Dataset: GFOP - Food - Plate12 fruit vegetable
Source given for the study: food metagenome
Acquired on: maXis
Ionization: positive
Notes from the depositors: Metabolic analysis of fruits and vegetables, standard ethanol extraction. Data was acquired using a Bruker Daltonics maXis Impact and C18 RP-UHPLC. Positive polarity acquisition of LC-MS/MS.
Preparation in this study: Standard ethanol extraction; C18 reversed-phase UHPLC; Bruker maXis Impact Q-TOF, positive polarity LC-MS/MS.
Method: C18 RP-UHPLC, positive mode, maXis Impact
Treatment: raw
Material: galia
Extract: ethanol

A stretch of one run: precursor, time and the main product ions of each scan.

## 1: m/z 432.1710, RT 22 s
85.0297 = 11 / 90.0556 = 100 / 99.0427 = 6 / 115.0396 = 9 / 127.0387 = 48 / 130.0473 = 4 / 136.0625 = 11 / 145.0490 = 36 / 147.0787 = 7 / 152.0558 = 11 / 159.0749 = 5 / 163.0582 = 8 / 165.0541 = 7 / 182.0814 = 5

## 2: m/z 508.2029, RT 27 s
120.0809 = 86 / 121.0840 = 8 / 149.0594 = 7 / 166.0863 = 100 / 167.0896 = 12

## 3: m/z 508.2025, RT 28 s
120.0808 = 89 / 121.0840 = 8 / 131.0491 = 3 / 149.0596 = 7 / 166.0862 = 100 / 167.0895 = 13

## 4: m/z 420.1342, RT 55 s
137.0596 = 100 / 138.0638 = 6 / 146.0255 = 24 / 146.0620 = 15 / 158.0265 = 5 / 188.0384 = 14 / 188.0699 = 49 / 189.0732 = 5 / 205.0926 = 7 / 248.0603 = 12 / 266.0692 = 12

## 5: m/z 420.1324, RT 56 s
122.0368 = 5 / 137.0600 = 100 / 138.0655 = 4 / 146.0258 = 20 / 146.0572 = 5 / 188.0399 = 6 / 188.0712 = 39 / 189.0769 = 7 / 200.0431 = 4 / 205.0965 = 10 / 248.0602 = 17 / 266.0719 = 8

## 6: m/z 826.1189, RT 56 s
188.0704 = 25 / 205.0971 = 14 / 622.0289 = 100 / 623.0324 = 15

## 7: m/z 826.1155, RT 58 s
188.0707 = 25 / 189.0747 = 3 / 205.0972 = 16 / 622.0283 = 100 / 623.0319 = 15

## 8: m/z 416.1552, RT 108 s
134.0601 = 7 / 152.0715 = 78 / 153.0745 = 7 / 194.0817 = 100 / 195.0838 = 12 / 254.1035 = 9

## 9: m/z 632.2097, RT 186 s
103.0540 = 6 / 131.0488 = 100 / 132.0537 = 9 / 162.0211 = 4 / 163.0757 = 85 / 164.0785 = 9 / 179.0491 = 14 / 233.0607 = 11 / 308.0923 = 32 / 310.0903 = 3

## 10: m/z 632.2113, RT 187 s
103.0548 = 7 / 131.0490 = 100 / 132.0534 = 10 / 162.0230 = 5 / 163.0754 = 86 / 164.0775 = 9 / 179.0490 = 16 / 233.0610 = 5 / 308.0905 = 28 / 309.0934 = 5

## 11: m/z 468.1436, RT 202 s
103.0549 = 9 / 131.0488 = 100 / 132.0515 = 10 / 163.0752 = 26 / 177.0334 = 11 / 212.1011 = 4 / 213.0305 = 5 / 219.0500 = 7 / 221.0586 = 4 / 231.0441 = 7 / 242.0604 = 4 / 270.1191 = 4 / 306.0773 = 4

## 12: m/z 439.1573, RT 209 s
437.2352 = 100 / 439.1575 = 10

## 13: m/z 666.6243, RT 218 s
104.0484 = 7 / 129.1019 = 26 / 146.0632 = 22 / 171.1136 = 7 / 174.0576 = 17 / 226.1199 = 7 / 289.0847 = 7 / 358.1693 = 12 / 359.1762 = 7 / 486.2739 = 9 / 622.0298 = 100 / 623.0388 = 15 / 623.9391 = 9 / 666.6182 = 7

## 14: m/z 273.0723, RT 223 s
95.0615 = 6 / 96.0677 = 9 / 97.0753 = 6 / 98.0645 = 5 / 123.0910 = 85 / 124.0929 = 9 / 167.0526 = 7 / 167.0818 = 100 / 168.0892 = 40 / 169.0875 = 8

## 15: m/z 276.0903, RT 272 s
84.0466 = 5 / 110.0608 = 5 / 113.0069 = 9 / 130.0342 = 8 / 131.0166 = 5 / 156.0646 = 53 / 157.0669 = 7 / 174.0586 = 12 / 184.0970 = 100 / 185.1050 = 6 / 202.0534 = 16 / 223.0269 = 10 / 230.0880 = 5 / 241.0402 = 15

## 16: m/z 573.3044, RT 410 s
98.9834 = 6 / 155.0087 = 16 / 173.0170 = 7 / 239.2348 = 4 / 279.0404 = 3 / 313.2733 = 100 / 314.2770 = 25 / 315.2875 = 3 / 393.2513 = 3

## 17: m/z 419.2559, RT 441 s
98.9853 = 46 / 116.9934 = 5 / 146.9836 = 12 / 155.0110 = 100 / 183.0429 = 68 / 184.0440 = 6 / 189.0043 = 6 / 221.0517 = 8 / 321.1428 = 29

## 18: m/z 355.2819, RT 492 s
317.1771 = 4 / 335.1881 = 11 / 355.2817 = 100

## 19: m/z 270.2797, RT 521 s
88.0769 = 10 / 102.0922 = 7 / 116.1088 = 5 / 270.2784 = 100

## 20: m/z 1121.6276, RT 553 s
184.0782 = 5 / 335.2596 = 5 / 365.1050 = 9 / 1121.6245 = 100

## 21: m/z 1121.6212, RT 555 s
184.0756 = 3 / 335.2590 = 4 / 336.2641 = 4 / 365.1048 = 7 / 843.4034 = 3 / 1121.6252 = 100

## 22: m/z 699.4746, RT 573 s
184.0702 = 6 / 365.0970 = 5 / 600.5055 = 5 / 601.5203 = 6 / 697.3228 = 4 / 699.4766 = 100

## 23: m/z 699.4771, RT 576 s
145.1011 = 4 / 355.3018 = 8 / 367.3031 = 6 / 384.3263 = 100 / 385.3303 = 20 / 401.3535 = 56 / 402.3544 = 13 / 665.5987 = 46 / 666.6000 = 19 / 699.4752 = 20

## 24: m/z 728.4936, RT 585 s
184.0731 = 7 / 293.2175 = 5 / 337.1027 = 8 / 365.1089 = 6 / 605.5516 = 6 / 728.4971 = 100

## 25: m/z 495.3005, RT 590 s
493.2171 = 3 / 495.3016 = 100

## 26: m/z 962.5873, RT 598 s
365.1119 = 1 / 681.3469 = 7 / 682.3546 = 2 / 683.3622 = 8 / 684.3589 = 3 / 799.5370 = 2 / 800.5285 = 1 / 960.1446 = 2 / 962.5906 = 100

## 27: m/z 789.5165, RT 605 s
184.0734 = 57 / 185.0759 = 4 / 243.2100 = 4 / 262.2217 = 4 / 365.1041 = 5 / 664.6136 = 6 / 697.4673 = 6 / 698.4335 = 4 / 786.5401 = 60 / 787.0435 = 48 / 787.4997 = 100 / 787.6174 = 4 / 789.5054 = 16

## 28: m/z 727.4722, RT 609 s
87.0403 = 3 / 184.0733 = 34 / 309.2417 = 5 / 313.2748 = 6 / 365.1119 = 5 / 599.4916 = 3 / 601.5129 = 3 / 603.5289 = 3 / 604.5364 = 3 / 605.5575 = 3 / 627.5504 = 3 / 649.4200 = 3 / 704.4545 = 5 / 727.4718 = 100

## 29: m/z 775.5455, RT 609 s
109.0998 = 4 / 147.1159 = 4 / 184.0727 = 100 / 185.0761 = 4 / 259.2058 = 6 / 261.2213 = 12 / 335.2572 = 45 / 336.2593 = 12 / 337.2739 = 9 / 447.2910 = 4 / 505.3341 = 4 / 595.4699 = 6 / 613.4797 = 7 / 614.4872 = 4

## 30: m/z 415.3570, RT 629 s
123.0809 = 5 / 150.0665 = 18 / 151.0746 = 100 / 152.0796 = 16 / 153.0545 = 4 / 177.0923 = 7 / 191.1075 = 17 / 205.1230 = 4 / 415.3536 = 7

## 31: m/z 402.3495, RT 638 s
108.0588 = 8 / 109.0630 = 5 / 121.0634 = 4 / 136.0505 = 29 / 137.0597 = 100 / 138.0650 = 35 / 149.0593 = 4 / 150.0665 = 18 / 151.0703 = 5 / 163.0728 = 12 / 177.0912 = 57 / 178.0964 = 7 / 191.1072 = 5 / 402.3506 = 42

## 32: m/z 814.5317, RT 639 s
184.0724 = 5 / 323.1972 = 3 / 417.2481 = 2 / 475.2885 = 4 / 533.3239 = 3 / 591.3676 = 3 / 649.4060 = 2 / 687.6329 = 2 / 791.5343 = 3 / 792.0458 = 4 / 811.4927 = 11 / 812.4918 = 4 / 812.5597 = 4 / 814.5325 = 100

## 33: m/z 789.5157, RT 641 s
181.1607 = 3 / 184.0730 = 8 / 261.2188 = 5 / 265.2519 = 4 / 311.2567 = 9 / 335.2565 = 4 / 511.2890 = 4 / 533.2693 = 6 / 701.4908 = 5 / 786.0104 = 7 / 786.5329 = 3 / 787.4832 = 5 / 787.5300 = 8 / 789.5114 = 100

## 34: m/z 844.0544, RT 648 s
87.0445 = 4 / 184.0741 = 20 / 200.1220 = 3 / 359.1972 = 2 / 417.2488 = 3 / 533.3322 = 5 / 591.3743 = 4 / 601.5172 = 3 / 649.4122 = 3 / 707.4682 = 2 / 820.5536 = 4 / 821.0644 = 3 / 841.5841 = 2 / 844.0571 = 100

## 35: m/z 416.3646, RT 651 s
123.0805 = 3 / 150.0672 = 19 / 151.0753 = 100 / 152.0799 = 15 / 177.0898 = 5 / 191.1064 = 19 / 416.3650 = 26

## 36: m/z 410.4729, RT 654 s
135.0793 = 4 / 149.0946 = 3 / 150.0726 = 3 / 151.0741 = 19 / 177.0906 = 4 / 191.1079 = 9 / 205.1203 = 5 / 410.4722 = 100

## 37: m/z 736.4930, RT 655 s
120.9659 = 10 / 164.0087 = 19 / 304.2628 = 100 / 305.2673 = 20 / 335.2580 = 9 / 336.2663 = 3 / 573.4882 = 9 / 574.5051 = 5 / 595.4713 = 21 / 596.4736 = 8 / 599.5009 = 19 / 693.4515 = 10 / 694.4321 = 4 / 736.4887 = 22

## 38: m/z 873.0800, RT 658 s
87.0453 = 3 / 157.1231 = 2 / 200.1217 = 2 / 417.2453 = 4 / 475.2847 = 2 / 533.3227 = 4 / 591.3737 = 3 / 649.4194 = 4 / 707.4539 = 3 / 708.4509 = 2 / 765.4940 = 3 / 823.5496 = 3 / 870.1125 = 2 / 873.0776 = 100

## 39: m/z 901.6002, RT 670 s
200.1204 = 3 / 287.1838 = 2 / 417.2524 = 3 / 475.2820 = 3 / 533.3296 = 4 / 591.3721 = 2 / 649.4162 = 4 / 707.4691 = 3 / 765.5087 = 2 / 823.5346 = 3 / 824.5391 = 2 / 899.1202 = 2 / 899.6019 = 2 / 901.5976 = 100

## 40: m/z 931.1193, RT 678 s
200.1226 = 3 / 417.2422 = 2 / 475.2884 = 3 / 533.3359 = 2 / 591.3658 = 3 / 649.4097 = 5 / 707.4519 = 3 / 766.4984 = 3 / 823.5272 = 3 / 824.5353 = 2 / 881.5715 = 2 / 928.6338 = 3 / 929.1448 = 2 / 931.1200 = 100

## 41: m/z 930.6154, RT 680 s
87.0449 = 3 / 117.0899 = 2 / 175.1320 = 3 / 200.1200 = 3 / 417.2475 = 3 / 475.2882 = 3 / 533.3373 = 2 / 591.3719 = 5 / 599.5084 = 2 / 649.4166 = 3 / 707.4554 = 3 / 823.5391 = 4 / 928.1357 = 3 / 930.6173 = 100

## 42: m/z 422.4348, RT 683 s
170.1543 = 18 / 171.1556 = 3 / 180.9906 = 4 / 203.0513 = 7 / 324.3237 = 4 / 365.1064 = 9 / 422.4378 = 100

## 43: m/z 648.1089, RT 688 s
337.1051 = 10 / 438.2911 = 4 / 648.1066 = 100

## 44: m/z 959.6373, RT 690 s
87.0450 = 4 / 99.0806 = 3 / 117.0898 = 2 / 175.1347 = 2 / 200.1214 = 2 / 447.2937 = 2 / 475.2935 = 2 / 533.3297 = 3 / 707.4543 = 3 / 765.4835 = 3 / 824.5467 = 2 / 957.1592 = 3 / 957.6653 = 5 / 959.6378 = 100

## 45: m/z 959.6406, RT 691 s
87.0431 = 2 / 99.0803 = 2 / 115.0761 = 3 / 200.1217 = 2 / 475.2865 = 2 / 533.3295 = 2 / 591.3705 = 2 / 765.4942 = 4 / 823.5264 = 3 / 824.5426 = 2 / 881.5883 = 2 / 939.6297 = 2 / 957.6552 = 4 / 959.6407 = 100

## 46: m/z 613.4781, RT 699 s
355.0742 = 5 / 357.2261 = 5 / 611.3850 = 7 / 613.4794 = 100

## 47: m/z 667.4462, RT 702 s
438.2847 = 4 / 452.2880 = 4 / 467.3153 = 3 / 481.3000 = 3 / 613.4738 = 6 / 651.4395 = 8 / 651.7596 = 5 / 667.4454 = 100

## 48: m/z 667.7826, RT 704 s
423.2778 = 3 / 452.2821 = 4 / 475.2832 = 3 / 505.3373 = 3 / 533.3139 = 3 / 651.4211 = 3 / 651.7699 = 3 / 667.7845 = 100

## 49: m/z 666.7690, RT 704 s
117.0885 = 4 / 394.2444 = 4 / 452.2833 = 6 / 533.3232 = 4 / 649.4066 = 4 / 651.4414 = 4 / 651.7664 = 5 / 652.4406 = 4 / 663.5208 = 4 / 666.7686 = 100

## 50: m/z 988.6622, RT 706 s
258.1588 = 3 / 475.2904 = 4 / 591.3714 = 4 / 707.4481 = 5 / 823.5475 = 3 / 881.5934 = 5 / 966.1718 = 3 / 986.1875 = 4 / 988.6573 = 100

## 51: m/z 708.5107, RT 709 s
365.1068 = 6 / 439.2003 = 11 / 495.2639 = 67 / 496.2690 = 15 / 497.2737 = 4 / 551.3283 = 92 / 552.3316 = 34 / 553.3320 = 8 / 607.3915 = 100 / 608.3935 = 44 / 609.4003 = 9 / 663.4527 = 93 / 664.4572 = 44 / 665.4571 = 10

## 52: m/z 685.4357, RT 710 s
685.4362 = 100

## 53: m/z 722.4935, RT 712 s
495.2670 = 10 / 551.3300 = 11 / 552.3311 = 3 / 607.3882 = 12 / 608.3931 = 4 / 663.4545 = 7 / 664.4564 = 4 / 685.4362 = 100 / 686.4385 = 34

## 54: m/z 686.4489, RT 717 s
475.2817 = 4 / 593.4537 = 3 / 649.4319 = 5 / 671.1038 = 4 / 671.4579 = 3 / 686.4473 = 100

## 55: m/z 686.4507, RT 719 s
200.1210 = 3 / 510.3286 = 4 / 615.5005 = 8 / 616.5037 = 4 / 670.7718 = 8 / 671.1060 = 7 / 683.3855 = 3 / 686.4479 = 100

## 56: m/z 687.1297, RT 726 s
117.0921 = 5 / 438.2872 = 5 / 571.4724 = 6 / 685.3752 = 4 / 685.4337 = 27 / 687.1354 = 100

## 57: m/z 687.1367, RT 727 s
571.4786 = 8 / 593.4481 = 6 / 616.4989 = 10 / 685.3731 = 4 / 685.4393 = 31 / 687.1360 = 100
